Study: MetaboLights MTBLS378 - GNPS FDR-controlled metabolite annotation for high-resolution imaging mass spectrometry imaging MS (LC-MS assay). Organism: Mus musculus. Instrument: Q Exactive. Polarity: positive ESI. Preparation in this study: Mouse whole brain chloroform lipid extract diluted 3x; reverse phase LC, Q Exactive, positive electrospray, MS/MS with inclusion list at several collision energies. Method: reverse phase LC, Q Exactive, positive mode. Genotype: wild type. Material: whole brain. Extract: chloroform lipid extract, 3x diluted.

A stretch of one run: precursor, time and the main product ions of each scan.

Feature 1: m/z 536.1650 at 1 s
mz,intensity
536.1655,100
299.0618,100
167.0555,40
519.1387,38
91.0580,27
344.9767,24
149.0448,21
503.1088,19
73.0476,15
281.0513,14
359.0283,12
239.0957,10
225.0427,6
223.0636,4
355.0704,4
221.0852,4
415.0369,4
429.0894,4

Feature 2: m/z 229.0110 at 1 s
mz,intensity
229.0112,100
71.3913,38
212.9799,16
96.7122,6
182.0694,5
78.5979,4
71.5864,4

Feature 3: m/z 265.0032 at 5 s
mz,intensity
256.0029,100
265.0034,59
241.9875,10
196.9655,6
223.9777,3
237.9928,3

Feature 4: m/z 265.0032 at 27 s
mz,intensity
256.0032,100
265.0031,49
241.9883,12
215.1370,3
222.2376,3
208.1284,3
81.8894,3
71.8955,3

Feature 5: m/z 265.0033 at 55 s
mz,intensity
256.0029,100
265.0040,52
256.0273,5
241.9886,5
196.9672,4
122.0714,4
168.0169,3
254.1265,3
112.0007,3
63.0823,3

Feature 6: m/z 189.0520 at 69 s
mz,intensity
144.1019,100
116.0708,34
105.0037,29
189.0528,25
86.9935,10
147.0506,7
88.0396,5
82.9073,4
90.9966,4
91.9622,4

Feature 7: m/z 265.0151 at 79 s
mz,intensity
122.0716,100
218.9840,79
144.0482,23
200.9739,17
242.0007,16
256.0021,4
219.0040,4
152.9339,3
62.0503,2

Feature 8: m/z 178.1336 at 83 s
mz,intensity
178.1344,100
114.0921,19
168.9653,3
131.0096,3

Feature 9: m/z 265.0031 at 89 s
mz,intensity
256.0031,100
265.0037,53
72.9568,11
196.9662,6
201.1702,5
208.2046,4
188.0255,4
223.9767,4

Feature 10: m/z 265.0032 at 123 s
mz,intensity
256.0031,100
265.0034,57
241.9875,13
196.9659,7
237.9926,5
135.0805,4
223.9767,4

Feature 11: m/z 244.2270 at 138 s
mz,intensity
244.2272,100
100.0762,38
153.9382,5

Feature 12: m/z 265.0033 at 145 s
mz,intensity
256.0031,100
265.0035,56
241.9873,12
196.9658,8
223.9774,4
237.9933,3

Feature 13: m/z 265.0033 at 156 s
mz,intensity
256.0031,100
265.0036,58
241.9875,11
196.9664,6
223.9771,5
237.9927,4

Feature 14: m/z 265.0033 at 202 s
mz,intensity
256.0031,100
265.0034,63
241.9873,12
196.9661,9
237.9930,4
223.9773,4

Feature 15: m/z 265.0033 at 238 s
mz,intensity
256.0031,100
265.0034,58
241.9874,11
196.9657,8
223.9770,4
237.9927,3

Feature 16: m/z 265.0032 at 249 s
mz,intensity
256.0031,100
265.0035,52
241.9876,12
196.9662,7
223.9772,3
237.9934,3

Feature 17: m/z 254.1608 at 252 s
mz,intensity
254.1610,100
195.1130,41
194.1289,7
107.9214,5

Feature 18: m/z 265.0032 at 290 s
mz,intensity
256.0031,100
265.0036,63
241.9873,11
196.9663,6
223.9766,4
237.9933,3

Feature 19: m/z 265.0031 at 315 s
mz,intensity
256.0030,100
265.0034,59
241.9871,12
196.9657,8
223.9772,4
237.9935,3

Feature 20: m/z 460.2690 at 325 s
mz,intensity
119.0857,100
460.2692,55
415.2110,48
135.0804,31
69.0343,3
281.1377,3
107.0860,3

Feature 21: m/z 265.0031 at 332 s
mz,intensity
256.0034,100
265.0033,64
241.9885,8
196.9665,7
180.8338,3

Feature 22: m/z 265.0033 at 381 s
mz,intensity
256.0029,100
265.0031,70
241.9873,17
54.9021,3

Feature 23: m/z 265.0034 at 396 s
mz,intensity
256.0032,100
265.0031,57
241.9869,12
196.9670,5
156.8624,4
78.8758,3

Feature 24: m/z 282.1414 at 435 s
mz,intensity
134.0684,100
133.0646,60
86.0592,6
159.0160,6

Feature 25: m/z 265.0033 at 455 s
mz,intensity
256.0031,100
265.0034,53
241.9869,11
196.9661,10
237.9918,4
223.9774,3

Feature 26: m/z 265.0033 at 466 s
mz,intensity
256.0031,100
265.0035,62
241.9876,12
196.9661,9
223.9773,5
237.9939,3

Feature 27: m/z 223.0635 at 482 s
mz,intensity
223.0638,100
149.0232,10
155.1823,8
103.0792,7
74.9210,7

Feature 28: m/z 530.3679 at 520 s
mz,intensity
530.3700,100
89.0604,27
513.3398,11
183.0857,6
133.0861,6
97.0910,5

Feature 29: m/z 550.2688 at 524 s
mz,intensity
550.2647,100
494.2070,33
449.1475,17
393.0878,13
260.9935,5
337.0248,4
404.0009,4
124.9382,4
142.9481,4
271.8094,3
523.6198,3
239.0952,3
97.8597,2
99.0362,2

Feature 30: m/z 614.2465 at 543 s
mz,intensity
614.2448,100
124.9377,63
527.2090,40
142.9484,33
509.2019,31
184.0746,8
89.0608,7
386.3503,7

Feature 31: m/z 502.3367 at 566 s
mz,intensity
71.0415,100
502.3370,57
103.0396,13
57.0709,10
414.8103,8
246.8039,8
226.0986,7
165.0343,6
127.8961,5

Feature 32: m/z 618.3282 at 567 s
mz,intensity
618.3246,100
184.0736,32
75.0448,29
317.6542,8
63.9341,8
130.0971,8
147.8766,6

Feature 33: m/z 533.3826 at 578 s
mz,intensity
408.3687,100
361.2737,38
453.3981,6
89.0604,4
407.2616,4
91.0551,4
431.4709,4
242.2365,4
329.3001,4
176.1783,3

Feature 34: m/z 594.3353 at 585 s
mz,intensity
594.3377,100
86.0971,37
184.0736,29
284.1062,25
225.0326,22
60.0817,6
266.0959,4
560.3115,4
563.1552,4
210.0701,3
62.9557,3
318.0914,3
342.1335,3
79.0552,3
214.8125,3
112.0824,3
71.0737,2
51.9700,2

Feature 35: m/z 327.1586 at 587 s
mz,intensity
98.9846,100
161.0962,64
174.9927,34
251.0005,30
135.0444,8
177.0542,6
260.7219,5
181.9439,4

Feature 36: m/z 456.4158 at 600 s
mz,intensity
456.4174,100
144.1019,61
71.0080,47
296.2951,42
367.3704,22
71.0123,17
84.0814,10
244.0256,6
140.0857,5
87.0967,5
216.8403,5
385.8315,4
274.1199,4
111.9356,4
121.8487,4

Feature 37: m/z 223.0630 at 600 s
mz,intensity
223.0636,100
72.0063,62
149.0239,49
72.0028,11
66.0280,9

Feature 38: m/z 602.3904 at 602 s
mz,intensity
184.0733,100
544.3397,62
86.0973,6
206.9881,3
51.9801,3

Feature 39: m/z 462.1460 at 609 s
mz,intensity
445.1200,100
71.0197,86
359.0290,39
91.0580,31
429.0890,24
149.0445,9
167.0556,8
342.9972,7
74.0971,7
73.0476,7
341.0117,7
305.9195,6
311.2057,6
59.0743,6
82.0742,6

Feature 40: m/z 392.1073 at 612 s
mz,intensity
224.0641,100
302.0597,78
226.0619,76
225.0621,70
300.0849,63
228.0405,53
227.0401,49
167.0557,47
223.0633,44
168.0556,41
169.0527,33
301.0607,33
226.0428,30
149.0449,27
299.0813,25
298.0845,22
225.0421,15
358.0673,12

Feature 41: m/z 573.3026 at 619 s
mz,intensity
313.2739,100
184.0735,59
555.2947,51
155.0100,16
537.2803,15
185.0767,11
57.0708,11
95.0863,5
85.1017,4
98.9845,4
86.0970,3
71.0864,3
561.8386,3
335.9510,3
334.1969,3
81.0706,3
316.9404,2
102.9918,2

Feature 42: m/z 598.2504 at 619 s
mz,intensity
598.2507,100
167.9797,17
487.2215,16
184.0737,11
552.2453,10
509.2063,10
385.2750,10
176.9925,9
90.9773,9
124.9374,7
500.3400,3
116.0711,3
230.2276,2
299.8117,2
94.8749,2
150.9489,2

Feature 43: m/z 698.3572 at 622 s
mz,intensity
698.3583,100
184.0729,27
523.1713,5
525.1782,3
480.6522,3
525.2969,3
155.8331,2
152.1046,2
177.9474,2
196.1113,2
124.9993,2
69.0454,2

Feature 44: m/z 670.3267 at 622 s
mz,intensity
653.2985,100
184.0733,63
523.1633,54
670.3215,54
579.2262,43
525.1802,29
337.0217,25
393.0855,10
86.0969,10
391.0725,9
394.3607,8
57.0706,7
50.0534,6
74.8973,6
68.8857,5
83.0500,5
50.0618,5

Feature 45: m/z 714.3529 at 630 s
mz,intensity
714.3536,100
71.0387,41
184.0727,28
135.0807,14
227.0840,13
511.2249,6
542.0771,4
408.3785,3
148.9250,3
117.0762,3
133.8358,3
86.0971,3
62.0416,3
50.0692,2

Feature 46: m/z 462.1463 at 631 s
mz,intensity
445.1198,100
359.0301,27
71.9848,26
91.0581,25
60.0818,17
439.8227,5
409.6862,5
308.3051,5
79.9115,4
149.0455,4
281.2455,4
96.0186,4
225.0438,4
62.0397,4
69.0616,3

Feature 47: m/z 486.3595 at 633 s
mz,intensity
486.3659,100
301.7950,5
444.8560,5
200.7915,4
152.0160,4
87.9988,3
74.0321,3

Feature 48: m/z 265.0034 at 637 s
mz,intensity
256.0034,100
265.0031,66
196.9661,9
241.9856,7
187.9517,6
220.1855,6
157.8741,6
91.0991,6
177.1924,5
90.0472,5

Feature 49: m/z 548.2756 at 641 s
mz,intensity
548.2732,100
184.0729,34
120.9664,25
185.0774,9
164.0079,6
385.2757,6
441.2884,5
183.1344,4
126.9902,4
91.1243,4
115.1388,4

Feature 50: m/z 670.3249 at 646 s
mz,intensity
184.0734,100
653.2987,27
86.0974,6
313.2702,6
523.1662,6
579.2247,5
179.8434,5
278.2339,5
368.2647,5
103.9692,4
95.0512,4
69.0192,3

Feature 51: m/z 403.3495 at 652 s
mz,intensity
403.3539,100
85.0291,36
284.2667,28
86.0324,14
87.0330,11
283.2632,7
60.0817,6
88.0366,3
61.0850,1
129.0182,1
284.2987,1
344.2772,1

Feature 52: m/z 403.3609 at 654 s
mz,intensity
403.3599,100
284.2667,73
283.2633,24
85.0291,10
86.0324,5
87.0334,3

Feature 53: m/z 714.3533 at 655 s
mz,intensity
714.3521,100
184.0737,33
565.2097,11
377.0526,4
621.2686,4
413.7292,3
125.0006,3
86.0973,3
77.9346,3
216.0728,3
151.0390,2
57.9674,2

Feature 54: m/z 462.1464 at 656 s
mz,intensity
445.1201,100
359.0288,44
91.0580,30
73.0476,9
462.1411,8
409.3596,8
167.0559,7
376.0271,7
355.2139,7
135.0589,7
180.9461,6
120.0939,6
95.9181,6
70.0031,5

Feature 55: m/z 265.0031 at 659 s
mz,intensity
256.0028,100
265.0055,56
241.9879,8
139.1364,6

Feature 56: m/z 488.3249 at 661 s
mz,intensity
264.2686,100
391.3426,32
408.3682,24
89.0601,17
133.0865,5
71.0865,5
390.3756,4
85.1019,3
57.0709,3
81.1065,2

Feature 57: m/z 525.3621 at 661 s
mz,intensity
525.3647,100
184.0735,71
186.0779,47
185.0771,39
86.0970,13
187.0812,11
104.1076,2
125.0003,2
87.1005,2
60.0818,2
340.2921,1

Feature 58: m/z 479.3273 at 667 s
mz,intensity
479.3326,100
86.0970,35
163.0154,13
125.0000,10
87.1003,7
420.2590,6
181.0264,4
164.0196,3
184.0738,3
71.0863,1
95.0861,1
57.0709,1
71.0737,1
182.0286,1
284.2653,1

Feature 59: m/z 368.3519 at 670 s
mz,intensity
368.3525,100
309.2786,81
72.0272,31
154.2085,7
103.8008,6
215.6505,6
229.5530,6
67.2690,5
128.2631,5
53.5765,5

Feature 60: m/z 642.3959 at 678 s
mz,intensity
184.0735,100
642.3942,22
608.3977,14
86.0970,8
593.3698,7
104.1077,3
124.9995,3
313.2732,2
133.0861,2
